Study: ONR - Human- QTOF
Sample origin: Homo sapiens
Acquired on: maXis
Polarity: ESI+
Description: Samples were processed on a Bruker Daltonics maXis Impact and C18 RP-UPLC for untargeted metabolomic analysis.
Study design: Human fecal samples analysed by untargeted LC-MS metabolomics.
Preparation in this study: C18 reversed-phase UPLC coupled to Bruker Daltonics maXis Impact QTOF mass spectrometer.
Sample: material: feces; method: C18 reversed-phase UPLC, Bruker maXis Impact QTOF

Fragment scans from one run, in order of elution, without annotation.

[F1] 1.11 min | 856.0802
{"mz": [235.058, 236.063, 237.066, 241.139, 644.010, 645.011],
 "intensity": [1000, 116, 25, 22, 467, 38]}

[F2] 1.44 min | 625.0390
{"mz": [393.971, 455.987, 475.994, 477.989, 540.006, 558.016, 622.029, 623.032],
 "intensity": [25, 22, 26, 49, 116, 39, 1000, 175]}

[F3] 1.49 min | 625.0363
{"mz": [393.971, 455.988, 475.994, 477.990, 540.006, 558.016, 622.029, 623.032],
 "intensity": [23, 20, 25, 40, 113, 37, 1000, 174]}

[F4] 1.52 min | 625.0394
{"mz": [393.971, 455.988, 475.994, 477.990, 540.006, 558.016, 622.029, 623.032],
 "intensity": [29, 25, 28, 47, 125, 42, 1000, 190]}

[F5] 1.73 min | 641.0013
{"mz": [90.977, 457.971, 602.025],
 "intensity": [190, 158, 1000]}

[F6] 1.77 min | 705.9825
{"mz": [582.018, 602.025, 622.027, 623.031, 644.009, 645.012, 646.013, 685.976, 705.979],
 "intensity": [60, 123, 114, 38, 1000, 99, 71, 47, 285]}

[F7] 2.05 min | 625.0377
{"mz": [393.971, 455.989, 475.993, 477.990, 540.006, 558.017, 622.029, 623.032],
 "intensity": [24, 21, 26, 43, 115, 36, 1000, 180]}

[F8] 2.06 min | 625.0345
{"mz": [393.971, 455.988, 475.994, 477.990, 540.006, 558.016, 622.029, 623.032],
 "intensity": [25, 21, 25, 44, 113, 38, 1000, 179]}

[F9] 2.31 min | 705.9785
{"mz": [582.025, 602.023, 622.025, 644.011, 645.019, 705.976],
 "intensity": [40, 181, 162, 1000, 114, 379]}

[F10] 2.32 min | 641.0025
{"mz": [602.022],
 "intensity": [1000]}

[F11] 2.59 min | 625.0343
{"mz": [393.971, 455.987, 475.995, 477.990, 540.006, 558.017, 622.029, 623.032],
 "intensity": [25, 23, 25, 47, 115, 39, 1000, 174]}

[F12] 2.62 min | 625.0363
{"mz": [393.971, 455.987, 475.993, 477.989, 540.006, 558.016, 622.028, 623.032],
 "intensity": [26, 22, 25, 44, 114, 39, 1000, 179]}

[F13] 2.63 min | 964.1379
{"mz": [341.196, 343.116, 344.117, 644.010, 645.021],
 "intensity": [46, 133, 45, 1000, 141]}

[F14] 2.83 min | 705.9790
{"mz": [602.022, 622.029, 644.008, 645.014, 705.982],
 "intensity": [151, 106, 1000, 177, 241]}

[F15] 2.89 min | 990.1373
{"mz": [369.117, 370.121, 371.114, 387.138, 644.010, 645.016],
 "intensity": [1000, 146, 22, 22, 202, 38]}

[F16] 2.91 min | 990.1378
{"mz": [369.116, 370.120, 371.122, 387.139, 644.008],
 "intensity": [1000, 144, 33, 21, 204]}

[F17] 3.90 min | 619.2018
{"mz": [125.991, 267.942, 269.936, 274.933, 287.948, 289.943, 290.927, 291.939, 292.922, 309.952, 311.946, 329.956, 331.954, 333.951, 349.965, 351.960, 352.943, 353.958, 371.970, 373.964, 391.974, 393.971, 395.968, 411.984, 413.977, 415.973, 416.961, 455.988, 457.985, 475.994, 477.990, 478.984, 540.006, 541.010, 558.018, 559.017],
 "intensity": [24, 22, 40, 33, 27, 55, 27, 38, 28, 22, 27, 24, 94, 23, 23, 81, 33, 52, 23, 39, 24, 220, 40, 29, 136, 130, 27, 191, 54, 217, 386, 27, 1000, 82, 292, 29]}

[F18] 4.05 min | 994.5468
{"mz": [126.054, 195.112, 227.173, 314.137, 324.225, 574.275, 671.325, 672.328, 768.376, 769.380, 770.385, 771.404, 994.542],
 "intensity": [35, 29, 25, 22, 33, 28, 158, 42, 1000, 395, 127, 29, 290]}

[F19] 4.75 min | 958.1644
{"mz": [335.126, 337.141, 338.148, 339.151, 644.007, 716.344],
 "intensity": [70, 1000, 173, 106, 105, 55]}

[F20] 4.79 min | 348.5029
{"mz": [333.205],
 "intensity": [1000]}

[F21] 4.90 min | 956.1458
{"mz": [226.960, 335.126, 336.128, 337.106, 337.143, 644.009, 645.010, 646.016],
 "intensity": [27, 516, 88, 39, 28, 1000, 127, 22]}

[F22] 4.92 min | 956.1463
{"mz": [335.126, 336.130, 644.009, 645.013],
 "intensity": [706, 128, 1000, 137]}

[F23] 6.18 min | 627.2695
{"mz": [213.113, 227.128, 245.072, 351.972, 393.982, 394.966, 395.970, 417.982, 439.163, 440.171, 453.177, 457.175, 458.174, 471.191, 478.002, 478.988, 540.004, 541.001, 542.014, 560.019, 623.027, 624.033, 625.035, 625.326, 627.267],
 "intensity": [118, 86, 60, 29, 30, 30, 31, 28, 192, 33, 90, 81, 37, 40, 68, 31, 38, 50, 112, 39, 105, 1000, 166, 51, 256]}

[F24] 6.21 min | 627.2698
{"mz": [213.120, 227.127, 332.958, 395.971, 477.999, 478.997, 479.998, 541.008, 542.014, 560.018, 622.026, 623.037, 624.034, 624.302, 625.041, 625.309, 627.265],
 "intensity": [41, 31, 35, 30, 35, 37, 38, 37, 147, 68, 43, 65, 1000, 125, 224, 49, 43]}

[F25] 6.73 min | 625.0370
{"mz": [393.972, 455.988, 475.994, 477.990, 540.007, 558.018, 622.029, 623.032],
 "intensity": [27, 21, 26, 42, 113, 39, 1000, 180]}

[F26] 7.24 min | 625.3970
{"mz": [331.955, 393.970, 455.989, 475.994, 477.989, 540.006, 541.008, 558.019, 622.029, 623.032],
 "intensity": [20, 35, 27, 33, 53, 124, 24, 42, 1000, 249]}

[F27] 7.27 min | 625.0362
{"mz": [393.971, 455.986, 475.994, 477.990, 540.006, 558.017, 622.029, 623.032],
 "intensity": [27, 21, 26, 45, 111, 38, 1000, 176]}

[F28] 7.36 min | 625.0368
{"mz": [393.972, 455.987, 475.995, 477.990, 540.007, 558.018, 622.029, 623.032],
 "intensity": [22, 23, 24, 48, 114, 36, 1000, 176]}

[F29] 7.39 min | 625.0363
{"mz": [393.970, 455.987, 475.995, 477.989, 540.005, 558.018, 622.029, 623.032],
 "intensity": [22, 20, 24, 42, 110, 35, 1000, 171]}

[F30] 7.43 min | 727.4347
{"mz": [124.079, 133.084, 291.191, 415.235, 727.434],
 "intensity": [33, 58, 29, 33, 1000]}

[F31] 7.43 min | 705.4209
{"mz": [89.059, 121.065, 133.086, 233.073, 247.209, 644.011, 705.422],
 "intensity": [51, 42, 30, 26, 26, 27, 1000]}

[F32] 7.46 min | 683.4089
{"mz": [89.060, 144.078, 246.188, 680.897, 681.411, 683.409],
 "intensity": [34, 46, 36, 35, 54, 1000]}

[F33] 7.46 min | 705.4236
{"mz": [227.126, 644.009, 705.422],
 "intensity": [61, 68, 1000]}

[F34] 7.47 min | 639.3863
{"mz": [581.358, 636.416, 639.386],
 "intensity": [53, 49, 1000]}

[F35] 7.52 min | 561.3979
{"mz": [80.950, 125.095, 127.110, 128.952, 171.103, 227.127, 310.318, 371.244, 397.220, 415.234, 541.331, 542.333, 559.360, 561.395],
 "intensity": [31, 101, 61, 32, 85, 274, 30, 110, 78, 53, 29, 39, 34, 1000]}

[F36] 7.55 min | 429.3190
{"mz": [90.978, 309.280, 311.286, 429.320],
 "intensity": [124, 54, 62, 1000]}

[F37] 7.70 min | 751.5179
{"mz": [133.085, 749.481, 749.512, 751.519],
 "intensity": [45, 29, 38, 1000]}

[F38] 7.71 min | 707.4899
{"mz": [644.012, 707.492],
 "intensity": [28, 1000]}

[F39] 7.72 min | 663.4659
{"mz": [661.449, 663.466],
 "intensity": [32, 1000]}

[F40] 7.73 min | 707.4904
{"mz": [602.024, 644.014, 705.414, 707.492],
 "intensity": [20, 20, 26, 1000]}
